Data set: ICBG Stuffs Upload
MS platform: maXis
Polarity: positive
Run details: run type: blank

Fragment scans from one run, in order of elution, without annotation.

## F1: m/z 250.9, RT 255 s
234.9 100
198.9 49
216.9 47
216.9 38
183.0 33
220.4 29
119.7 28
121.7 27
239.9 26
208.9 25

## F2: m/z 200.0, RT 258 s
175.0 100
141.0 85
157.0 77
122.9 68
120.9 66
139.0 64
158.0 60
159.0 50
121.0 49
127.1 47

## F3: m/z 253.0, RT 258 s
234.9 100
198.9 61
212.9 28
240.4 24
183.9 24
176.9 23
106.3 22
221.9 22
185.9 21
200.9 21

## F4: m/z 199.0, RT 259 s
138.9 100
175.0 82
139.0 67
157.0 62
121.0 61
177.0 59
141.0 49
122.9 41
139.0 30
169.0 28

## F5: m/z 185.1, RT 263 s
125.0 100
116.0 85
134.0 76
121.0 49
98.0 37
157.0 35
107.0 34
112.0 34
49.0 33
137.0 33

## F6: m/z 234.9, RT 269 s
216.9 100
198.9 91
235.0 83
173.9 68
163.0 61
206.9 61
171.0 56
217.9 54
186.9 52
192.9 49

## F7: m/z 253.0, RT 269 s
234.9 100
216.9 50
198.9 48
235.9 37
168.9 35
180.9 28
234.9 25
60.1 23
208.9 22
101.4 21

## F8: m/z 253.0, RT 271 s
216.9 100
234.9 95
198.9 69
146.0 30
252.9 25
191.9 25
221.9 24
93.6 23
168.9 22
236.0 22

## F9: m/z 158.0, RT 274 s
134.0 100
125.0 58
138.0 51
136.5 49
153.0 48
103.4 47
108.0 45
126.0 45
116.9 42
143.5 40

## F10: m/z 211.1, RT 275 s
107.0 100
72.7 70
125.5 67
131.4 62
173.0 62
116.0 61
164.5 60
176.1 57
162.0 56
134.0 54

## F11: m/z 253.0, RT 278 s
234.9 100
187.9 33
198.9 29
168.9 28
195.4 27
181.0 26
230.9 26
216.0 25
232.9 25
235.0 23

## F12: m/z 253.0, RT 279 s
234.9 100
216.9 73
198.9 42
166.0 37
252.9 35
253.0 32
223.4 30
199.9 28
239.9 28
180.9 27

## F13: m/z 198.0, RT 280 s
159.0 100
139.0 61
141.0 61
157.0 58
175.0 56
139.9 45
121.0 43
122.0 40
177.0 35
117.0 34

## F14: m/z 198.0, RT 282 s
157.0 100
139.0 67
141.0 59
123.0 43
175.0 42
159.0 37
121.0 29
177.0 27
121.9 24
125.8 22

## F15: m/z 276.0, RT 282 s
234.9 100
198.9 52
135.0 27
216.9 27
119.4 26
155.1 25
229.0 23
214.2 22
116.9 22
134.9 22

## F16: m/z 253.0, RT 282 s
198.9 100
234.9 51
217.9 50
216.9 46
181.9 34
182.9 34
203.0 33
121.0 32
190.9 30
214.9 30

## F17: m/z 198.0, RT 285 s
139.0 100
177.0 53
175.0 52
159.0 51
141.0 49
157.0 46
91.1 36
121.0 33
122.9 31
140.0 31

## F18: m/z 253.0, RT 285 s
234.9 100
216.9 55
198.9 30
168.9 25
173.0 23
232.9 21
150.4 20
156.9 20
200.4 20
87.7 19

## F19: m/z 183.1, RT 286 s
125.0 100
134.0 69
173.0 39
134.9 33
139.0 33
164.0 32
89.0 27
146.0 27
162.9 26
107.5 26

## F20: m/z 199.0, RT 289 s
157.0 100
175.0 82
138.9 69
141.0 64
121.0 55
177.0 52
159.0 42
123.0 41
46.6 33
185.5 33

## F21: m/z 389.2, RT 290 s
389.2 100
237.4 42
131.1 40
304.9 40
313.3 35
329.5 35
344.2 35
318.9 31
273.9 31
333.9 31

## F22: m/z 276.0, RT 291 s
235.0 100
216.9 73
152.9 57
198.9 53
207.9 47
218.9 44
134.9 42
262.9 42
252.9 41
258.0 39

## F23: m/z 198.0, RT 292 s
175.0 100
123.0 82
157.0 66
121.0 53
139.0 47
177.0 44
102.8 38
158.0 35
147.0 34
112.5 32

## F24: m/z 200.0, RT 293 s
122.9 100
141.0 95
121.0 65
175.0 64
159.0 61
138.9 56
99.5 53
177.0 45
157.0 44
139.0 42

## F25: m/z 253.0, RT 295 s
198.9 100
235.0 60
216.9 53
239.9 31
234.9 30
174.4 26
112.9 24
217.0 24
229.9 22
130.0 22

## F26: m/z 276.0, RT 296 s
198.9 100
216.9 55
234.9 44
235.0 40
262.4 38
67.2 38
221.6 38
51.2 37
80.7 36
180.9 35

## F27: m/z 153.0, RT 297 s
134.9 100
111.0 55
119.0 36
108.0 27
116.9 26
135.9 25
51.5 5

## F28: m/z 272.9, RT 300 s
234.9 100
198.9 79
216.9 68
211.0 64
148.9 61
172.0 59
230.9 54
195.9 53
196.8 50
251.9 49

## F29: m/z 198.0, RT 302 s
175.0 100
121.0 68
157.0 68
150.9 50
139.0 46
141.0 41
98.0 36
141.0 36
177.0 36
73.8 34

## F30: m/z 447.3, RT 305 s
447.3 100
341.2 42
309.4 36
102.1 34
403.5 29
349.0 26
401.8 25
105.1 25
254.9 25
406.8 25
